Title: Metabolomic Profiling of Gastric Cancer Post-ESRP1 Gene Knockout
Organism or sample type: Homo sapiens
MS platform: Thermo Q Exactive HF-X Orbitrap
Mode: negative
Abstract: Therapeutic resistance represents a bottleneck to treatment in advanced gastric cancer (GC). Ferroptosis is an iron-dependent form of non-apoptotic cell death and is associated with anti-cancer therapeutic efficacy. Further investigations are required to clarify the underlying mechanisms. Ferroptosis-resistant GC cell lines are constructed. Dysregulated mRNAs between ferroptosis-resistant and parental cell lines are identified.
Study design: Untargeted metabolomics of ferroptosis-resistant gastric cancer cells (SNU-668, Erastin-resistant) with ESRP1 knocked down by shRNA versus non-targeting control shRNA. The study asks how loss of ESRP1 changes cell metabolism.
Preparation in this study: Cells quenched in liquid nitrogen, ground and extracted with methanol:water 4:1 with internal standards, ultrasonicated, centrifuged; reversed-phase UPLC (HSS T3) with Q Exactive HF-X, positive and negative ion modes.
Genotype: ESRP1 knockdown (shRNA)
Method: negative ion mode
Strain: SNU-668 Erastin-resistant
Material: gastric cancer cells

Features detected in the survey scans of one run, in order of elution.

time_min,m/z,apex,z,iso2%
1.68,168.0960,3.2e5,-,-
1.69,117.0547,5.4e5,-,-
1.69,229.0584,3.2e5,-,-
1.69,191.0820,2.9e5,-,-
1.69,89.0087,6.7e5,-,-
1.69,90.9874,4.3e5,-,-
1.69,82.9708,8.5e5,-,-
1.69,253.0642,4.5e5,-,-
1.70,170.1056,1.4e6,-,-
1.70,80.9738,1.9e6,-,-
1.71,171.0072,4.1e5,-,-
1.71,238.0039,5.1e5,-,-
1.71,356.1638,3.2e5,-,-
1.72,147.0442,9.9e5,-,-
1.72,89.0202,3.6e5,-,-
1.73,151.0253,3.3e6,-,-
1.73,128.0343,1.7e6,-,-
1.73,284.0302,2.9e5,-,-
1.74,94.9240,3.7e6,-,-
1.74,176.0380,3.4e5,1,-
1.74,89.0080,8.0e5,-,-
1.74,257.9943,5.1e5,1,84
1.74,96.9510,2.9e5,-,-
1.75,276.0851,7.2e5,-,-
1.75,333.0937,3.2e5,-,-
1.75,351.1321,4.9e5,1,-
1.76,128.9586,1.4e6,-,-
1.76,248.0328,8.9e5,1,-
1.76,115.0198,4.6e5,-,-
1.76,222.0299,2.3e6,-,-
1.76,80.9738,1.8e6,-,-
1.76,224.0270,8.7e5,1,-
1.76,89.0391,8.0e5,-,-
1.76,91.0188,6.3e5,-,-
1.76,387.0963,2.9e5,-,-
1.76,249.0490,3.6e5,-,-
1.77,268.0232,9.1e5,1,49
1.77,278.0519,8.7e5,-,-
1.77,300.0466,3.4e5,-,-
1.77,104.9528,1.3e6,-,-
1.78,164.0336,3.0e5,-,-
1.78,102.9557,3.7e6,-,-
1.78,180.9724,3.2e5,-,-
1.79,130.0863,2.1e6,-,-
1.79,158.9777,2.0e6,-,-
1.80,151.0252,3.1e6,-,-
1.80,289.9443,3.5e5,-,-
1.82,89.0392,7.6e5,-,-
1.82,292.9425,3.0e5,-,-
1.83,119.9460,6.1e5,-,-
1.83,158.9777,2.2e6,-,-
1.83,160.9347,4.8e5,-,-
1.84,168.8355,2.9e5,-,-
1.84,89.0384,7.6e5,-,-
1.84,158.9777,2.3e6,-,-
1.85,104.0342,6.9e5,-,-
1.85,324.9129,4.6e5,-,-
1.85,326.9100,4.3e5,-,-
1.85,170.8325,4.2e5,-,-
1.85,131.0452,1.1e6,-,-
1.85,89.0077,7.3e5,-,-
1.86,134.8937,1.6e6,-,-
1.86,136.8907,5.1e5,-,-
1.87,89.0394,7.1e5,-,-
1.87,91.0192,5.6e5,-,-
1.87,96.9868,3.1e5,-,-
1.88,155.8646,7.1e5,-,-
1.88,80.9738,1.8e6,-,-
1.88,153.8677,1.1e6,-,-
1.88,90.9866,6.2e5,-,-
1.88,121.0285,4.6e5,-,-
1.88,96.9509,3.5e5,-,-
1.88,89.0075,6.8e5,-,-
1.89,130.0863,2.1e6,-,-
1.89,131.0452,1.1e6,1,-
1.89,145.0609,9.7e5,-,-
1.90,132.0292,1.0e6,1,-
1.90,154.8976,3.5e5,-,-
1.91,80.9738,1.9e6,-,-
1.92,242.0797,3.0e5,-,-
1.96,130.0863,1.9e6,-,-
1.97,102.9557,1.4e6,-,-
1.97,108.9008,5.1e5,-,-
1.98,96.9509,3.7e5,-,-
1.99,210.9495,3.7e5,-,-
2.01,196.8107,3.8e5,-,-
2.01,108.9009,4.1e5,-,-
2.02,92.9269,1.9e6,-,-
2.03,130.0863,2.0e6,-,-
2.03,193.8149,1.0e6,-,-
2.04,200.9206,3.9e5,-,-
2.04,190.8917,2.9e5,-,-
2.04,164.9563,5.5e5,-,-
2.06,159.8592,1.2e6,-,-
2.07,251.8627,3.3e5,-,-
2.07,217.8829,3.1e5,-,-
2.07,90.0266,1.8e6,-,-
2.08,213.8887,2.6e6,-,-
2.08,92.9269,1.8e6,-,-
2.08,89.0074,8.8e5,-,-
2.08,192.9753,6.9e5,-,-
2.08,201.8015,2.0e6,-,-
2.08,130.0864,2.0e6,-,-
2.08,215.8858,1.9e6,-,-
2.08,182.9465,5.0e5,-,-
2.08,148.0428,4.0e5,1,-
2.09,208.9530,2.8e5,-,-
2.10,80.9738,1.7e6,-,-
2.10,198.8078,4.8e5,-,-
2.11,184.9436,4.2e5,-,-
2.12,249.8657,3.4e5,-,-
2.12,130.0863,1.8e6,-,-
2.13,157.8621,1.7e6,-,-
2.13,92.9269,1.6e6,-,-
2.13,122.8931,8.4e5,-,-
2.13,125.8721,4.5e5,-,-
2.13,164.9563,3.7e5,-,-
2.13,146.9696,5.2e5,-,-
2.13,194.9725,3.2e5,-,-
2.15,90.0269,1.6e6,-,-
2.15,360.1409,7.0e5,-,-
2.16,127.8692,3.4e5,-,-
2.17,89.0391,8.5e5,-,-
2.17,78.9579,2.2e6,-,-
2.19,89.0201,3.9e5,-,-
2.19,89.0395,7.4e5,-,-
2.21,78.9579,1.8e6,-,-
2.24,103.0390,7.5e5,-,-
2.30,218.9818,3.6e5,-,-
2.30,217.1189,5.8e5,-,-
2.32,130.0867,1.8e6,-,-
2.32,117.9276,6.7e5,1,-
2.33,102.9557,1.2e6,-,-
2.33,92.9269,1.2e6,-,-
2.35,130.0864,1.7e6,-,-
2.35,122.8931,7.0e5,-,-
2.36,80.9738,1.2e6,-,-
2.38,89.0202,3.3e5,-,-
2.39,417.1622,1.3e6,1,-
2.40,89.0079,6.7e5,-,-
2.42,89.0391,7.0e5,-,-
2.42,89.0201,3.1e5,-,-
2.43,130.0864,1.8e6,-,-
2.43,89.0381,5.2e5,-,-
2.43,244.1300,6.6e5,-,-
2.44,121.0285,4.3e5,-,-
2.45,89.0201,3.1e5,-,-
2.49,203.0042,8.5e5,-,-
2.50,80.9738,1.2e6,-,-
2.51,89.0081,6.5e5,-,-
2.51,156.9984,5.0e5,-,-
2.51,130.0863,1.7e6,-,-
2.55,103.0390,6.8e5,-,-
2.56,102.9557,1.3e6,-,-
2.57,130.9826,7.4e5,-,-
2.57,293.1142,3.3e5,-,-
2.57,80.9738,1.0e6,-,-
2.58,96.9685,3.2e6,-,-
2.58,130.0864,1.8e6,-,-
2.58,90.0266,1.4e6,-,-
2.59,221.8513,4.8e5,-,-
2.61,207.9307,8.7e5,-,-
2.61,190.9278,5.6e5,-,-
2.61,235.9258,5.6e5,-,-
2.62,96.9685,3.1e6,-,-
2.62,80.9738,1.1e6,-,-
2.63,258.1458,3.7e5,-,-
2.64,164.9265,7.2e5,-,-
2.65,174.9554,1.7e6,-,-
2.65,130.0867,1.6e6,-,-
2.65,102.9557,1.2e6,-,-
2.65,193.9261,3.3e5,-,-
2.67,201.1239,4.8e5,-,-
2.68,330.1668,3.3e5,-,-
2.71,89.0074,5.5e5,-,-
2.71,486.0538,3.2e5,-,-
2.71,223.8484,4.7e5,-,-
2.72,90.9869,7.1e5,-,-
2.72,90.9994,3.1e5,-,-
2.73,187.1081,1.8e6,1,-
2.73,642.0913,4.7e5,-,-
2.73,497.5678,3.5e5,-,-
2.73,630.5771,6.4e5,2,-
2.74,96.9687,2.5e6,-,-
2.74,91.0190,6.3e5,-,-
2.75,642.5854,4.0e5,-,-
2.75,489.5704,4.2e5,-,-
2.76,662.0943,4.6e5,-,-
2.76,91.0044,6.3e5,-,-
2.77,654.5974,2.9e5,-,-
2.77,509.5731,4.7e5,2,-
2.77,501.5758,4.3e5,-,-
2.77,437.5816,3.3e5,-,-
2.78,130.0863,1.9e6,-,-
2.78,316.1510,6.8e5,-,-
2.79,654.0970,4.5e5,1,-
2.79,579.0801,5.6e5,-,-
2.79,438.0730,4.8e5,2,-
2.79,231.1347,4.6e5,-,-
2.80,426.5597,3.3e5,-,-
2.80,590.5939,4.5e5,1,-
2.81,878.9086,4.5e5,2,-
2.81,602.1076,3.6e5,-,-
2.81,374.1564,4.5e5,1,-
2.81,358.0923,3.3e5,-,-
2.83,221.0927,2.7e6,1,-
2.83,357.0888,2.6e6,-,-
2.83,130.0864,2.3e6,-,-
2.83,183.1132,3.1e5,-,-
2.83,579.5727,2.9e5,2,-
2.83,96.9685,2.3e6,-,-
2.83,113.0346,3.0e5,-,-
2.84,254.0799,4.4e5,-,-
2.84,146.0813,3.1e5,-,-
2.84,227.1033,2.5e6,1,-
2.84,676.2689,3.6e5,1,-
2.84,313.0890,3.5e5,1,-
2.84,591.0898,3.0e5,2,-
2.85,267.0961,9.4e5,-,-
2.85,276.0617,3.1e5,-,-
2.85,303.0601,3.7e5,-,-
2.86,90.0267,1.2e6,-,-
2.87,96.9687,2.1e6,-,-
2.87,90.9862,6.8e5,-,-
2.87,344.1823,2.9e5,-,-
2.88,265.8508,2.9e5,-,-
2.88,197.9018,4.5e5,-,-
2.89,96.9685,2.3e6,-,-
2.89,259.1298,1.1e6,1,-
2.90,102.9557,1.3e6,-,-
2.90,80.9738,1.3e6,-,-
2.90,96.9686,2.1e6,-,-
2.90,163.8965,5.1e5,-,-
2.90,422.1597,3.1e5,-,-
2.91,273.1092,1.6e6,-,-
2.91,225.8969,4.0e5,-,-
2.92,221.8421,2.8e5,-,-
2.93,790.3118,3.5e5,1,-
2.93,392.1572,4.0e5,1,-
2.95,80.9738,1.3e6,-,-
2.95,450.1626,3.7e5,1,-
2.96,302.1356,4.1e5,-,-
2.96,96.9685,2.1e6,-,-
2.96,92.9269,1.3e6,-,-
2.96,315.1673,3.9e5,-,-
2.96,488.6973,3.6e5,2,-
2.97,117.0547,6.1e5,-,-
2.97,686.1407,2.0e6,1,10
2.97,359.1569,7.7e5,-,-
2.97,179.8410,5.1e5,-,-
2.98,149.0269,1.0e6,1,-
2.98,122.8931,6.1e5,-,-
3.00,102.9557,1.4e6,-,-
3.00,130.9827,9.8e5,-,-
3.00,91.0190,6.8e5,-,-
3.00,120.9538,6.0e5,-,-
3.01,80.9738,1.4e6,-,-
3.02,96.9685,2.0e6,-,-
3.02,358.1981,3.7e5,-,-
3.02,229.1554,5.2e5,-,-
3.03,80.9738,1.4e6,-,-
3.04,94.9240,1.1e6,-,-
3.04,274.9562,3.1e5,-,-
3.04,244.1300,8.9e5,-,-
3.05,217.8651,9.8e5,-,-
3.05,90.9995,3.5e5,-,-
3.07,219.8450,4.4e5,-,-
3.07,382.5499,1.2e6,2,-
3.09,226.9656,7.1e5,-,-
3.09,187.8729,6.3e5,-,-
3.09,90.0267,1.2e6,-,-
3.09,200.8049,2.9e5,-,-
3.09,382.1000,2.0e6,1,-
3.09,92.9269,1.6e6,-,-
3.09,215.8680,1.5e6,-,-
3.09,254.8983,6.2e5,-,-
3.09,645.2842,3.7e5,1,-
3.09,203.8438,3.4e5,-,-
3.10,371.1931,3.1e5,-,-
3.10,251.1035,3.7e5,-,-
3.11,120.9538,6.8e5,-,-
3.11,332.1462,3.7e5,-,-
3.11,274.1408,3.1e5,-,-
3.12,96.9685,1.9e6,-,-
3.12,257.8190,2.3e6,-,-
3.12,160.9753,1.5e6,-,-
3.12,128.8912,6.0e5,-,-
3.12,862.3802,3.4e5,1,-
3.13,180.8989,2.9e5,-,-
3.13,255.8220,2.4e6,-,-
3.13,152.9435,3.8e5,-,-
3.13,96.9591,2.9e6,-,-
3.13,150.9460,2.6e6,-,-
3.13,96.9687,1.7e6,-,-
3.13,209.8333,1.4e6,-,-
3.13,149.9496,8.3e5,-,-
3.13,90.9869,6.5e5,-,-
3.13,271.1663,6.0e5,1,-
3.13,145.0497,6.0e5,-,-
3.13,155.9102,4.8e5,-,-
3.13,182.9465,4.3e5,-,-
3.13,218.9340,3.0e5,-,-
3.14,415.2307,2.5e6,1,-
3.14,102.9557,1.5e6,-,-
3.14,142.9144,4.9e5,-,-
3.15,90.9870,6.8e5,-,-
3.15,252.9011,6.3e5,-,-
3.15,216.9367,6.0e5,-,-
3.15,112.9221,3.8e5,-,-
3.15,110.9250,5.1e5,-,-
3.15,114.9876,3.0e5,-,-
3.15,130.9826,1.1e6,-,-
3.15,278.1145,8.0e5,-,-
3.15,120.9538,7.4e5,-,-
3.16,80.9738,1.4e6,-,-
3.16,130.8883,6.5e5,-,-
3.16,360.1409,3.0e5,-,-
3.16,159.9783,1.3e6,-,-
3.16,139.9208,3.6e5,-,-
3.16,140.9171,2.0e6,1,-
3.16,178.9771,8.7e5,-,-
3.16,264.9272,5.3e5,1,-
3.16,151.9466,2.9e5,-,-
3.17,272.9589,1.0e6,-,-
3.17,171.0113,9.5e5,-,-
3.17,262.9300,8.9e5,-,-
3.17,189.8700,4.0e5,-,-
3.17,80.9738,1.5e6,-,-
3.17,259.8160,8.7e5,-,-
3.17,175.9680,5.6e5,-,-
3.17,157.9074,3.9e5,-,-
3.17,182.9294,3.2e5,-,-
3.17,279.9200,3.1e5,-,-
3.17,206.9722,3.1e5,-,-
3.18,747.3537,6.1e5,1,-
3.18,169.8334,3.2e5,-,-
3.18,92.9269,1.7e6,-,-
3.18,155.8646,7.6e5,-,-
3.18,165.9391,5.5e5,1,59
3.18,221.0927,8.0e5,1,-
3.18,132.8854,2.8e5,-,-
3.19,138.9200,2.5e6,-,-
3.19,336.1200,1.1e6,1,-
3.19,96.9685,1.9e6,-,-
3.19,165.8365,1.2e6,-,-
3.19,122.9510,3.3e5,-,-
3.20,92.9269,1.8e6,-,-
3.20,163.8394,1.3e6,-,-
3.20,229.1554,4.4e5,-,-
3.21,335.1359,5.2e5,-,-
3.21,317.0626,2.4e6,1,15
3.21,307.0340,1.8e6,1,49
3.21,261.0411,1.4e6,1,36
3.21,130.9827,9.0e5,-,-
3.21,117.9276,6.8e5,-,-
3.21,363.9240,5.5e5,-,-
3.21,142.0653,5.3e5,-,-
3.22,271.0700,1.7e6,1,-
3.22,116.0495,1.6e6,-,-
3.22,297.0052,1.1e6,1,81
3.22,465.1177,8.3e5,1,48
3.22,239.0590,8.2e5,-,-
3.22,356.1823,3.4e5,-,-
3.22,429.1538,3.1e5,-,-
3.22,407.1720,3.0e5,-,-
3.22,94.9240,1.3e6,-,-
3.22,365.9206,4.7e5,-,-
3.22,475.1466,3.9e5,1,-
3.22,167.8334,3.5e5,-,-
3.22,331.9533,3.0e5,-,-
3.22,277.0149,3.0e5,-,-
3.23,92.9269,2.0e6,-,-
3.23,119.9460,1.3e6,-,-
3.23,249.0878,4.2e5,-,-
3.24,160.9347,6.1e5,-,-
3.24,259.0756,3.5e5,-,-
3.24,464.0619,2.9e5,-,-
3.24,373.1724,6.7e5,1,-
3.25,112.9846,2.7e6,-,-
3.25,227.1033,1.2e6,1,8
3.25,460.0680,1.1e6,1,89
3.25,470.0965,6.6e5,1,43
3.25,198.0194,5.6e5,-,-
3.25,235.1084,4.6e5,-,-
3.25,281.0358,3.6e5,-,-
3.25,315.0125,3.5e5,-,-
3.25,356.0389,2.9e5,-,-
3.25,146.9650,1.7e6,-,-
3.25,151.0253,1.6e6,-,-
3.25,367.0367,8.0e5,1,46
3.25,331.0603,7.7e5,-,-
3.25,380.0000,2.8e5,-,-
3.25,136.8907,1.2e6,-,-
3.25,227.1397,4.7e5,-,-
3.25,364.8648,3.1e5,-,-
3.26,268.0171,1.6e6,-,-
3.26,280.9550,5.1e5,-,-
3.26,199.9746,5.1e5,-,-
3.26,199.0294,4.9e5,-,-
3.26,327.9903,4.3e5,-,-
